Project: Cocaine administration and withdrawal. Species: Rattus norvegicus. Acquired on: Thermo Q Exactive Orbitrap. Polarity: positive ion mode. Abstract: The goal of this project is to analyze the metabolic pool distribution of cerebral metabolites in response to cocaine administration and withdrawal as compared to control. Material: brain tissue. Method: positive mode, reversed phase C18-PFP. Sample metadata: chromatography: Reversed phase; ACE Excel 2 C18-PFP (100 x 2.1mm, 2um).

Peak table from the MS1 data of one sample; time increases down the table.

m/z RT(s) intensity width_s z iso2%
646.5 175 3.3e4 2 - -
902.8 175 3.2e4 3 - -
588.5 175 2.9e4 5 - -
963.8 175 2.8e4 2 1 -
491.5 175 2.8e4 4 - -
997.2 175 2.8e4 6 - -
711.8 175 2.5e4 6 - -
888.8 175 2.4e4 5 - -
733.6 175 2.4e4 6 - -
918.3 176 7.1e4 4 - -
706.5 176 5.9e4 3 - -
647.5 176 5.7e4 4 - -
607.9 176 4.2e4 5 - -
774.6 176 3.9e4 4 - -
665.1 176 3.8e4 2 - -
907.7 176 3.8e4 2 - -
621.0 176 3.6e4 3 - -
933.9 176 3.6e4 3 - -
212.4 176 3.5e4 4 - -
587.8 176 3.4e4 4 - -
943.8 176 3.4e4 2 - -
719.2 176 3.4e4 6 - -
696.6 176 3.3e4 7 - -
713.4 176 2.9e4 4 - -
193.4 176 2.8e4 3 - -
746.1 176 8.2e4 2 - -
676.7 176 4.9e4 2 - -
615.8 176 4.6e4 6 - -
671.8 176 4.6e4 4 - -
415.3 176 3.9e4 2 - -
635.4 176 3.7e4 5 - -
901.8 176 3.4e4 4 - -
893.0 176 2.9e4 4 - -
250.0 176 2.9e4 3 - -
92.4 176 2.8e4 4 - -
948.6 176 2.8e4 3 - -
783.6 176 2.4e4 3 - -
651.6 177 7.7e4 4 1 -
657.0 177 7.3e4 3 - -
816.5 177 6.4e4 6 - -
845.9 177 5.5e4 3 1 -
233.1 177 5.5e4 2 - -
715.3 177 4.6e4 3 - -
82.9 177 4.0e4 14 - -
655.6 177 3.8e4 6 - -
976.0 177 3.5e4 5 - -
831.2 177 3.5e4 2 - -
815.2 177 3.3e4 2 - -
803.2 177 3.3e4 3 - -
630.3 177 3.1e4 7 - -
538.9 177 2.9e4 3 - -
263.1 177 2.5e4 4 - -
795.0 177 9.4e4 1 - -
813.7 177 7.8e4 6 1 -
722.0 177 7.0e4 4 - -
632.4 177 6.3e4 4 - -
883.5 177 4.9e4 4 - -
490.7 177 4.5e4 2 - -
653.6 177 4.2e4 3 - -
610.5 177 4.1e4 3 - -
658.4 177 4.0e4 3 - -
605.3 177 3.8e4 6 - -
742.3 177 3.8e4 6 - -
644.8 177 3.7e4 2 - -
843.1 177 3.0e4 4 - -
624.9 177 2.9e4 6 - -
882.5 177 2.5e4 3 - -
682.3 177 9.9e4 3 - -
601.1 177 7.1e4 4 - -
210.0 177 5.9e4 14 - -
634.2 177 3.5e4 2 - -
586.5 177 3.3e4 4 - -
669.4 177 3.0e4 2 - -
592.4 177 2.9e4 3 - -
762.1 177 2.8e4 3 - -
782.7 177 2.7e4 3 - -
580.8 177 2.4e4 4 - -
857.8 177 2.4e4 4 - -
511.1 178 9.8e4 3 - -
640.5 178 7.0e4 4 - -
809.6 178 5.0e4 3 - -
660.6 178 4.8e4 4 - -
843.7 178 3.8e4 4 - -
659.6 178 3.4e4 2 - -
605.7 178 3.2e4 4 - -
927.7 178 3.0e4 3 - -
692.8 178 3.0e4 2 - -
850.3 178 2.6e4 10 - -
860.8 178 2.5e4 2 - -
656.5 178 4.5e4 3 - -
695.8 178 4.3e4 3 - -
664.5 178 3.9e4 7 - -
633.5 178 2.9e4 8 - -
693.7 178 2.8e4 3 - -
698.7 178 2.8e4 3 - -
262.2 178 2.8e4 3 - -
243.2 178 2.7e4 2 - -
531.8 179 8.6e4 2 - -
910.7 179 7.6e4 3 - -
712.7 179 4.5e4 7 - -
651.1 179 4.1e4 2 - -
688.8 179 3.5e4 3 - -
352.2 179 3.3e4 4 - -
904.9 179 3.1e4 6 - -
602.9 179 2.8e4 5 - -
248.2 179 2.7e4 2 - -
827.4 179 2.7e4 4 - -
709.4 179 9.9e4 3 - -
279.2 179 7.3e4 2 - -
611.5 179 6.1e4 4 - -
680.0 179 6.1e4 4 - -
801.5 179 5.5e4 4 1 -
280.2 179 5.1e4 2 - -
637.2 179 4.5e4 3 - -
623.8 179 4.0e4 6 - -
888.2 179 4.0e4 2 - -
836.2 179 4.0e4 2 1 -
880.6 179 3.9e4 5 - -
853.0 179 3.2e4 2 - -
871.3 179 2.8e4 4 - -
645.6 179 2.7e4 8 - -
921.9 179 2.6e4 2 - -
216.2 179 7.7e4 2 - -
607.2 179 5.8e4 5 - -
630.9 179 5.0e4 5 - -
709.9 179 4.7e4 3 - -
815.8 179 3.8e4 4 - -
812.7 179 3.6e4 4 - -
783.8 179 3.4e4 9 - -
796.5 179 3.3e4 4 - -
625.9 179 3.2e4 2 - -
725.6 179 2.9e4 7 - -
688.5 179 2.9e4 8 - -
667.6 179 2.6e4 3 - -
827.9 179 2.4e4 4 - -
711.4 180 7.9e4 2 - -
583.4 180 7.7e4 2 - -
603.4 180 7.4e4 2 - -
729.7 180 6.8e4 3 - -
678.7 180 5.9e4 4 - -
636.3 180 5.4e4 5 - -
649.6 180 4.7e4 5 - -
598.2 180 4.7e4 3 - -
627.1 180 4.5e4 6 - -
899.0 180 3.9e4 2 - -
612.1 180 3.4e4 5 - -
806.4 180 3.3e4 5 - -
971.1 180 2.8e4 3 - -
925.8 180 2.8e4 4 - -
838.7 180 2.8e4 7 - -
872.4 180 2.6e4 7 1 -
676.1 180 2.6e4 7 - -
333.2 180 2.5e4 4 - -
237.2 180 1.0e5 2 1 -
729.0 180 7.6e4 4 - -
544.4 180 4.7e4 2 - -
685.3 180 4.4e4 6 - -
692.2 180 4.3e4 4 - -
629.3 180 4.1e4 7 - -
601.7 180 4.0e4 3 - -
631.7 180 3.5e4 4 - -
648.4 180 3.5e4 4 - -
785.8 180 3.5e4 2 - -
948.0 180 3.3e4 9 - -
776.6 180 3.2e4 1 - -
576.2 180 3.1e4 3 1 -
635.8 180 3.0e4 4 - -
969.8 180 2.8e4 3 - -
866.7 180 2.6e4 6 - -
793.1 181 9.9e4 3 - -
603.7 181 9.7e4 4 - -
346.2 181 9.3e4 3 - -
347.3 181 7.3e4 2 - -
766.1 181 6.7e4 5 - -
692.5 181 4.3e4 2 - -
225.2 181 4.0e4 3 - -
756.3 181 4.0e4 3 - -
781.2 181 3.3e4 5 - -
462.2 181 3.1e4 3 - -
914.9 181 2.9e4 6 - -
229.2 181 2.6e4 3 - -
646.5 181 2.5e4 6 - -
901.1 181 2.5e4 3 - -
958.6 181 1.0e5 3 - -
589.7 181 8.2e4 3 - -
674.0 181 4.8e4 5 1 -
898.0 181 3.6e4 2 1 -
740.2 181 2.8e4 3 - -
923.0 181 2.7e4 3 - -
618.8 181 2.4e4 3 - -
209.1 181 3.9e4 11 - -
780.3 181 3.9e4 5 - -
94.2 181 2.9e4 19 - -
826.5 181 2.8e4 2 - -
585.7 181 2.5e4 2 - -
548.5 182 9.0e4 2 - -
211.1 182 6.7e4 7 - -
713.8 182 6.2e4 2 - -
789.0 182 5.0e4 6 - -
358.2 182 4.9e4 2 - -
